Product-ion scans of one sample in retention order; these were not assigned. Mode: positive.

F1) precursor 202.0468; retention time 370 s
161.081 100
184.122 162
185.118 46
202.043 999

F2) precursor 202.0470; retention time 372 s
137.124 111
161.007 38
167.102 122
185.029 120
202.045 999

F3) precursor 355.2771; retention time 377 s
216.144 704
222.890 384
278.771 640
295.185 883
331.294 755
336.180 512
353.217 999

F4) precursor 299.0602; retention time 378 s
164.900 80
166.110 100
234.110 87
239.241 110
240.237 119
241.005 148
243.072 157
257.203 80
257.238 228
258.226 107
278.075 71
283.042 80
284.035 110
299.057 999

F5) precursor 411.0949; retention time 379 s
99.041 70
292.023 53
305.140 42
331.195 90
333.387 47
367.257 48
393.209 44
411.093 999

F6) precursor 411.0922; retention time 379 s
169.035 20
185.117 25
211.009 22
218.955 22
225.014 30
233.146 32
233.197 25
236.741 34
303.045 17
322.197 17
359.228 21
361.001 21
368.182 17
411.091 999

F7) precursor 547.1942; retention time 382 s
105.036 33
230.074 34
233.027 49
233.070 114
234.062 34
308.985 45
336.923 33
337.104 999
338.004 32
338.089 127
338.106 120
339.108 40
509.091 37
545.267 35

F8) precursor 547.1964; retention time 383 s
174.107 32
233.079 192
235.003 57
335.217 28
337.034 38
337.101 999
338.089 200
339.090 21
343.276 40
495.951 28
509.157 42

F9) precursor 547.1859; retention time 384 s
233.074 158
234.093 41
299.189 40
317.111 27
336.995 27
337.058 172
337.102 999
337.741 20
338.102 204
343.203 25
355.161 20
365.135 23
544.137 21

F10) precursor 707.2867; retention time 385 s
184.077 63
225.130 77
247.082 65
283.012 36
284.809 60
337.085 128
365.134 999
366.133 303
394.963 38
395.036 57
395.058 36
396.970 62
520.910 46
670.278 59

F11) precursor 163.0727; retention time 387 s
105.002 44
105.029 272
163.075 999

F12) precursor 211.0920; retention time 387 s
105.034 238
106.041 172
149.032 272
149.055 999

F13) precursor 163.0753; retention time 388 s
105.029 149
163.075 999

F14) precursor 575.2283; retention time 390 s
233.049 46
259.091 49
261.110 345
262.084 49
262.118 111
337.048 54
337.096 507
338.035 49
338.109 244
365.061 97
365.133 999
366.134 286
367.160 52
573.411 54

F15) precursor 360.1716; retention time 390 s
105.030 108
106.962 93
163.073 999
217.078 65
301.000 70
301.219 37
340.246 58
343.140 115

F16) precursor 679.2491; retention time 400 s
337.101 553
338.105 101
339.108 21
365.134 999
366.136 211
367.141 28

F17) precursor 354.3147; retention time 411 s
97.041 188
117.071 272
147.086 612
149.077 303
196.129 314
216.895 272
240.064 209
288.924 261
295.274 214
313.280 209
315.295 267
331.304 664
333.919 115
354.315 999

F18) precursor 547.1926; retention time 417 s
172.108 31
178.944 40
233.079 162
234.078 71
267.126 41
292.197 29
311.181 40
334.990 31
337.034 26
337.104 999
338.072 31
338.107 114
339.124 53
407.063 35

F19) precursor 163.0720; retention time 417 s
91.052 136
105.031 416
106.032 132
163.072 999

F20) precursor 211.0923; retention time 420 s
105.015 314
105.029 325
149.055 999
150.038 53
167.046 157

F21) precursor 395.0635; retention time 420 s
223.085 164
267.026 93
321.190 75
337.053 93
337.104 999
337.239 55
338.031 164
338.106 234
339.213 101
353.288 73
369.197 68
375.115 148
378.337 121
378.951 55

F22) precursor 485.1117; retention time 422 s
225.057 60
227.056 46
265.242 32
285.033 32
297.082 27
300.082 47
301.041 42
337.108 40
357.016 29
365.109 27
417.108 33
443.069 29
450.295 33
485.112 999

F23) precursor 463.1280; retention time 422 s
167.050 180
207.030 353
223.061 914
224.062 439
225.036 524
281.052 446
283.031 203
297.082 999
298.074 288
299.061 846
300.051 227
301.063 205
355.076 178
371.106 508

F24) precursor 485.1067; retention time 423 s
174.084 135
219.037 48
274.334 48
311.184 72
337.084 72
337.109 75
340.202 97
353.268 68
366.124 50
368.119 70
469.359 105
485.113 999

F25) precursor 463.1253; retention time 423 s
151.096 141
167.055 141
223.034 194
223.063 999
224.071 144
225.009 182
225.036 122
226.047 172
297.094 153
299.059 235
300.064 216
301.065 169
337.101 200
371.100 172

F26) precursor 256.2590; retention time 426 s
97.099 76
113.092 93
139.116 69
140.104 61
163.072 45
201.193 48
233.001 54
237.221 24
243.988 42
254.239 87
256.257 999

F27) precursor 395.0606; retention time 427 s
189.167 144
228.033 90
283.080 111
309.303 88
328.201 97
331.179 99
337.013 220
337.077 376
337.106 999
338.029 74
355.235 80
359.204 88
370.169 97
393.225 66

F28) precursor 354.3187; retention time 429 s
95.015 153
129.053 206
222.017 168
222.052 156
308.237 118
313.299 290
315.194 145
331.284 686
333.295 175
338.313 126
338.343 168
349.309 137
350.306 191
354.316 999

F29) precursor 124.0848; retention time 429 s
95.057 86
124.084 999

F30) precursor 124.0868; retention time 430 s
115.963 50
124.086 999

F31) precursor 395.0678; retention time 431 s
80.940 146
303.246 126
337.101 999
338.041 156
338.114 225
339.058 38
379.188 98
393.255 61

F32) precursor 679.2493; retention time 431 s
337.100 527
338.105 114
339.111 36
365.132 999
366.136 179
367.144 48

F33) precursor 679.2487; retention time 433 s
337.104 554
338.110 123
365.039 36
365.135 999
366.137 200
367.146 34

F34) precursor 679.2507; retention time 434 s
337.100 612
338.107 92
339.113 28
365.132 999
366.087 30
366.139 232
367.110 29
367.138 50

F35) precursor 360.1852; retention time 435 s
95.044 191
105.036 115
111.117 224
162.875 91
163.073 999
163.987 54
339.212 154
357.218 148
358.361 58

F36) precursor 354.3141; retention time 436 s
99.061 672
131.092 421
230.141 169
233.075 228
251.176 269
267.253 181
313.192 245
313.294 450
331.243 315
331.298 999
343.126 374
349.303 269
350.299 286
352.354 193

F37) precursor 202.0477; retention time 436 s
113.092 200
159.970 157
202.046 999

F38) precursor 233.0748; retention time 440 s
233.074 999
233.283 14

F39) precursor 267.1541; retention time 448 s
129.139 275
207.174 362
224.159 999
254.970 521

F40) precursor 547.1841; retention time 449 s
139.060 65
204.996 66
206.120 59
229.193 48
232.064 106
233.024 76
233.048 57
233.076 241
240.184 65
336.996 56
337.098 999
338.104 366
339.093 169
339.115 118

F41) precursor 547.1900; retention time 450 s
184.881 44
233.037 64
233.075 174
234.078 38
294.212 38
333.241 22
337.035 48
337.098 999
338.055 34
338.107 243
339.102 46
340.089 37
340.778 29
365.140 44

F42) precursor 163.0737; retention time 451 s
105.034 312
163.073 999

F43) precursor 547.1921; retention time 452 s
205.038 43
231.100 60
233.071 283
234.078 116
235.073 43
247.929 54
336.937 107
337.099 999
338.087 141
338.105 164
339.096 56
359.925 44
439.750 45
509.303 63

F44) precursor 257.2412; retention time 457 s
103.070 123
117.044 91
125.093 45
139.111 62
145.119 76
163.122 86
163.149 82
187.159 71
200.863 59
220.194 51
239.116 149
257.243 999

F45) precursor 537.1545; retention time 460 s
223.063 541
225.040 250
227.037 166
268.982 237
285.013 299
287.004 220
299.033 363
337.105 218
355.063 418
356.090 383
371.036 329
371.103 999
372.090 193
373.100 282

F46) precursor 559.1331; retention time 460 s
223.065 30
251.213 36
268.997 27
286.981 27
299.083 30
301.094 27
337.087 44
357.077 39
358.077 37
373.110 74
374.111 56
375.215 26
520.156 37
559.125 999

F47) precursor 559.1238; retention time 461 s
197.204 257
225.052 170
233.081 284
286.000 202
337.081 192
366.140 344
371.084 197
373.084 174
374.088 206
374.119 266
375.087 160
394.955 280
499.279 156
559.131 999

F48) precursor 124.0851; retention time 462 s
123.040 28
123.057 96
124.040 94
124.085 999

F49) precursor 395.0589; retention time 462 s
159.120 138
233.076 74
302.031 157
337.043 160
337.103 999
338.058 86
338.114 237
355.201 92
380.024 135

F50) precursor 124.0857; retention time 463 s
123.090 275
124.038 103
124.067 243
124.086 999

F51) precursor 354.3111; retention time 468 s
85.065 293
97.095 229
111.111 188
163.100 184
230.130 285
230.194 195
313.246 173
313.271 176
313.297 207
331.230 229
331.293 999
332.299 312
333.283 229
335.283 184

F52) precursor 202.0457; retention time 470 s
201.961 90
201.994 196
202.049 999
202.085 88
202.181 68

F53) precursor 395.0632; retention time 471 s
173.000 71
189.109 110
217.078 108
329.889 62
336.972 46
337.104 999
337.945 39
338.108 150
339.045 50
339.120 91
340.100 64
342.794 54
377.283 106
393.281 100

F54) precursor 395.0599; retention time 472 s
227.182 133
234.056 78
337.047 183
337.104 999
337.297 68
338.092 209
393.282 151

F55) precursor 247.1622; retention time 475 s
124.086 999
125.090 104
165.112 215
206.136 140
247.163 394

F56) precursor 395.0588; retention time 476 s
209.155 160
215.032 35
267.159 136
333.318 87
337.097 999
337.296 56
338.114 199
339.100 103
349.158 66
393.221 101
393.346 77

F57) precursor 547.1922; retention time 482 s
233.065 122
249.151 23
335.175 40
337.103 999
338.059 72
338.109 336
339.110 74
340.117 52
355.067 30
365.130 29
456.792 62
526.377 63
545.192 23

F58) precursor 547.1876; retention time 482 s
232.104 60
233.027 70
233.078 257
234.080 64
261.099 54
294.096 73
305.113 48
336.998 36
337.053 167
337.102 999
338.049 51
338.102 211
339.114 70
374.236 39

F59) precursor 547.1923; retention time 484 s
233.055 243
321.919 104
331.189 71
335.172 57
337.098 999
338.079 73
338.109 453
339.107 46
389.857 53
406.332 54
457.337 31

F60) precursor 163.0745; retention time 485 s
105.030 194
106.033 184
163.072 999

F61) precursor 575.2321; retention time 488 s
233.080 209
239.084 123
243.105 106
261.106 196
262.097 108
337.098 970
337.204 86
338.093 275
338.108 260
351.211 158
365.132 999
366.134 284
429.066 134
475.389 123

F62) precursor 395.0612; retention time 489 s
217.072 104
218.928 81
253.127 128
337.094 999
337.946 53
338.049 87
338.106 236
340.312 74
354.178 108
359.220 157
361.168 51
377.264 81
377.323 51
379.278 77

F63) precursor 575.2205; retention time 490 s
117.090 70
233.077 62
261.106 565
262.082 106
262.112 75
265.137 61
337.111 549
338.082 71
338.108 232
340.087 61
365.017 51
365.135 999
366.139 124
415.939 53

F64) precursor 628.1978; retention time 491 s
223.064 473
225.041 213
285.010 370
297.070 139
299.063 274
355.063 543
359.033 167
371.101 999
372.098 435
373.068 142
373.102 247
445.105 261
446.102 228
447.107 182

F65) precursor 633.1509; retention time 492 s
224.062 52
225.033 91
233.160 45
266.999 39
337.105 71
355.068 63
357.076 57
371.096 98
372.092 44
373.037 45
373.097 264
374.097 69
391.074 38
633.148 999

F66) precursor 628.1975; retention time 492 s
223.060 295
225.036 150
297.078 115
299.057 130
337.107 125
355.072 450
356.070 138
357.072 121
371.098 999
372.110 355
373.068 137
373.101 166
445.104 208
447.100 165

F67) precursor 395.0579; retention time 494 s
97.101 156
121.106 206
209.121 60
253.125 133
311.123 97
331.123 196
337.038 297
337.094 999
338.107 190
339.210 73
367.150 78
375.257 107
376.954 65
377.224 55

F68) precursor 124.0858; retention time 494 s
123.079 58
123.993 46
124.039 122
124.087 999

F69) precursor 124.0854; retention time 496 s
123.066 73
123.092 102
124.086 999

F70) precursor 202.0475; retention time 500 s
87.029 83
133.054 88
138.964 66
160.941 76
185.141 90
202.047 999

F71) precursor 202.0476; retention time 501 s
155.973 127
202.046 999

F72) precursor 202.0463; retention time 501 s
87.017 109
183.118 78
202.047 999

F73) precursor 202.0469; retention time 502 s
106.053 62
116.029 162
155.139 157
162.904 90
183.123 115
186.078 45
202.044 999

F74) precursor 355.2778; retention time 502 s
123.117 552
163.121 811
174.158 212
237.109 517
308.882 435
311.186 588
313.296 423
331.304 999
353.171 588
353.196 482
353.249 446

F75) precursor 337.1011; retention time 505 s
95.081 6
109.102 10
128.106 6
156.125 5
170.157 5
184.166 7
217.035 6
219.207 8
240.226 9
268.268 14
272.252 6
303.299 9
321.314 16
337.100 999

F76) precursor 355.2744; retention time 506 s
213.086 999
233.071 658
339.284 634

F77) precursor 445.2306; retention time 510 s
177.014 173
233.066 149
234.079 355
259.028 406
277.043 271
316.073 163
317.021 187
326.973 159
327.284 238
333.103 443
338.095 271
391.755 243
443.329 145
445.231 999

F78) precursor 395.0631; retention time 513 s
109.093 228
119.079 232
123.092 122
203.166 182
205.081 262
337.098 999
337.346 61
338.094 198
338.117 418
338.272 122
339.079 167
377.306 137
393.308 125

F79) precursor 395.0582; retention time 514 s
115.963 142
173.006 102
195.110 124
202.900 132
244.054 107
325.064 110
331.166 158
337.046 118
337.077 231
337.106 999
337.327 62
338.103 153
370.338 62
393.302 94

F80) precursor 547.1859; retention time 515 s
184.883 81
203.008 72
233.072 274
234.074 84
264.270 81
271.191 87
305.131 75
337.099 999
338.038 74
338.081 228
339.115 153
341.287 67
358.210 72
365.129 94

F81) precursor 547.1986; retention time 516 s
163.039 75
233.072 53
261.107 75
293.290 89
335.175 140
337.103 999
338.081 138
339.110 37
365.122 104

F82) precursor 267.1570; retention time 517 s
221.943 305
249.139 999
250.145 237
265.146 593

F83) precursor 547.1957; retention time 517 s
231.026 105
233.064 133
267.158 64
268.112 48
322.220 47
336.773 34
337.054 237
337.101 999
337.924 32
338.089 149
473.201 60
486.120 57
486.393 57
532.722 57

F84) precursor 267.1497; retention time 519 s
113.097 876
198.151 999
249.145 795

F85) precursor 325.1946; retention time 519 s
123.048 192
194.005 999
206.001 356
270.128 452
323.247 465

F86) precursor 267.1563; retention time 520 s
80.946 418
211.091 287
231.095 341
249.149 999
265.139 186

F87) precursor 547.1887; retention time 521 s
232.091 91
233.070 82
261.098 22
270.895 113
317.054 149
337.106 999
338.066 54
338.111 138
346.195 136
360.915 47
378.200 50
545.371 45

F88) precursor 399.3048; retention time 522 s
149.061 607
212.970 343
284.959 519
299.048 999
302.051 343
331.152 392
337.052 686
338.106 607
339.220 490
341.121 147
342.128 441
351.827 372
357.122 274
397.385 411

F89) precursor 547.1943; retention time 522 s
162.055 223
233.069 140
234.095 125
259.084 122
321.205 144
335.716 125
337.052 223
337.102 999
338.103 327
345.238 174
481.509 110
525.427 104
544.233 110
545.537 110

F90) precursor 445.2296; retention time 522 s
167.035 154
177.031 54
203.011 143
259.040 148
277.039 140
315.105 253
326.195 140
333.104 137
343.175 110
390.149 65
443.313 159
445.227 999

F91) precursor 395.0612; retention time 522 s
93.071 101
151.097 94
226.937 24
337.099 999
338.119 79
339.087 88
393.243 94
393.346 92

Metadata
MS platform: maXis
Sample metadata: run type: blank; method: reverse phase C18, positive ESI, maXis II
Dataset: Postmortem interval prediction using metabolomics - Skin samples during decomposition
